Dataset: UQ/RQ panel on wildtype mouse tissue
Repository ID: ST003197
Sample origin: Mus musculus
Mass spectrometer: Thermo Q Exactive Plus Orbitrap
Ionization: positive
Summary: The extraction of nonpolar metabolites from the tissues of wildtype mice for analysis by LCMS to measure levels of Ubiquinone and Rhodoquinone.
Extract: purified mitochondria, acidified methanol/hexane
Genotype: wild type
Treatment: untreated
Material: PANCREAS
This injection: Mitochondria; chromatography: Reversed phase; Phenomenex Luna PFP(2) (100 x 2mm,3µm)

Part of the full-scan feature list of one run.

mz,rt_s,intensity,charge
865.585,668,2.4e4,-
931.520,668,2.5e4,-
830.472,668,2.2e4,-
844.470,668,2.5e4,1
779.546,669,2.6e4,-
742.259,669,2.4e4,-
833.252,669,3.0e4,-
724.735,669,3.4e4,-
848.451,669,3.3e4,-
907.538,669,3.4e4,-
846.465,670,2.7e4,-
886.552,670,6.6e4,-
779.566,670,3.3e4,-
854.571,670,2.8e4,-
750.824,670,2.3e4,-
829.516,670,2.3e4,-
891.467,670,2.3e4,-
827.472,670,2.9e4,-
926.532,670,4.8e4,-
771.571,670,4.3e4,-
815.680,671,4.7e4,-
893.463,671,2.5e4,-
822.435,671,2.4e4,-
826.472,671,6.9e4,-
706.524,671,3.1e4,-
875.490,671,4.7e4,-
851.462,671,4.0e4,-
843.463,671,2.6e4,-
798.453,671,2.4e4,-
797.574,671,2.3e4,-
927.515,672,2.4e4,-
835.494,672,3.8e4,-
931.521,672,2.7e4,-
779.548,672,2.2e4,-
923.503,672,3.3e4,-
779.570,673,2.8e4,-
843.443,673,2.5e4,-
873.560,673,2.2e4,-
912.579,673,2.3e4,-
842.575,674,4.0e4,-
827.486,674,2.3e4,-
879.569,674,2.8e4,-
844.611,674,2.6e4,-
866.477,674,3.2e4,-
779.441,674,2.2e4,-
781.558,674,3.6e4,-
892.472,674,2.6e4,-
795.567,674,2.3e4,-
750.824,674,2.4e4,-
884.526,675,3.0e4,-
844.473,675,2.6e4,-
891.469,675,2.4e4,-
623.504,675,4.1e4,-
832.606,675,3.8e4,-
907.524,675,3.3e4,1
842.457,675,3.0e4,-
832.585,676,3.3e4,-
856.470,676,2.6e4,-
881.486,676,3.5e4,-
797.578,676,2.3e4,-
891.467,677,2.3e4,-
832.608,677,3.8e4,-
706.539,677,2.4e4,-
708.511,677,3.4e4,-
779.570,677,2.7e4,-
844.614,678,3.0e4,-
742.260,678,2.4e4,-
882.498,678,4.1e4,-
866.453,678,3.4e4,-
926.540,678,3.9e4,-
800.464,678,2.3e4,-
828.519,679,3.7e4,1
835.498,679,3.1e4,-
848.451,679,2.3e4,-
704.570,679,4.2e4,-
781.557,679,3.4e4,-
832.585,679,3.4e4,-
875.492,679,3.9e4,-
832.605,679,3.9e4,-
845.467,679,2.5e4,-
926.524,680,3.7e4,-
866.473,680,3.3e4,-
843.446,680,2.8e4,-
815.546,680,2.2e4,-
907.584,680,3.4e4,-
835.497,680,3.0e4,-
843.461,680,2.5e4,-
779.551,681,2.2e4,-
724.735,681,2.6e4,-
771.563,681,3.6e4,-
864.597,681,2.4e4,-
883.506,681,4.0e4,-
742.260,681,2.3e4,-
875.491,681,3.7e4,-
884.529,681,2.9e4,-
704.572,682,3.3e4,-
704.590,682,4.2e4,-
832.240,682,3.5e4,-
845.455,682,2.2e4,-
833.250,683,3.1e4,-
835.498,683,2.8e4,-
848.453,683,2.8e4,-
828.524,683,3.2e4,-
926.540,683,3.8e4,-
844.619,683,2.6e4,-
881.484,683,3.5e4,-
931.524,683,3.1e4,-
879.585,683,2.9e4,-
802.636,683,2.7e4,-
820.460,684,2.4e4,-
867.479,684,2.2e4,-
830.551,684,2.4e4,-
842.578,684,3.8e4,-
828.516,684,3.6e4,1
730.564,684,3.0e4,-
866.475,684,3.5e4,-
835.506,684,2.4e4,-
802.645,685,2.3e4,-
883.494,685,3.7e4,-
843.463,685,2.2e4,-
848.466,686,2.2e4,-
704.589,686,3.9e4,-
815.681,686,4.8e4,-
884.528,686,2.6e4,-
843.446,686,3.0e4,-
828.529,686,3.2e4,1
835.512,687,2.6e4,-
815.706,687,5.4e4,-
856.475,687,2.5e4,-
933.537,687,2.6e4,-
912.562,687,2.5e4,-
862.554,687,4.2e4,-
880.593,687,3.8e4,-
862.548,687,4.7e4,-
704.571,687,3.3e4,1
881.484,688,3.1e4,-
826.461,688,2.9e4,-
835.500,688,2.9e4,-
864.581,689,2.4e4,-
879.585,689,2.4e4,-
832.240,690,3.2e4,-
